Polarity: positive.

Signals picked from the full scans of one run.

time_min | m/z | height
0.29 | 203.223 | 4.8e3
0.29 | 177.954 | 3.0e3
0.29 | 282.910 | 2.9e3
0.29 | 297.921 | 1.8e3
0.29 | 129.139 | 3.1e3
0.29 | 263.928 | 2.7e3
0.30 | 146.165 | 3.0e3
0.30 | 199.191 | 2.6e3
0.30 | 112.113 | 2.4e3
0.30 | 245.237 | 4.1e3
0.30 | 159.561 | 1.6e3
0.30 | 387.936 | 1.6e3
0.30 | 205.045 | 1.6e3
0.31 | 239.969 | 1.0e4
0.31 | 223.990 | 8.2e3
0.31 | 82.014 | 7.5e3
0.31 | 275.987 | 5.9e3
0.31 | 100.549 | 5.6e3
0.31 | 124.042 | 5.2e3
0.31 | 186.036 | 5.2e3
0.31 | 262.010 | 4.9e3
0.31 | 303.040 | 4.6e3
0.31 | 125.037 | 4.1e3
0.31 | 341.104 | 3.7e3
0.31 | 168.026 | 2.8e3
0.31 | 318.027 | 2.6e3
0.31 | 323.094 | 2.5e3
0.31 | 164.068 | 2.3e3
0.31 | 262.959 | 2.3e3
0.31 | 168.565 | 2.2e3
0.31 | 171.044 | 2.2e3
0.31 | 256.954 | 1.7e3
0.31 | 73.531 | 1.7e3
0.32 | 298.189 | 2.4e3
0.32 | 229.145 | 2.1e3
0.32 | 356.912 | 9.1e3
0.32 | 237.074 | 8.0e3
0.32 | 177.061 | 7.4e3
0.32 | 169.096 | 6.1e3
0.32 | 612.888 | 5.3e3
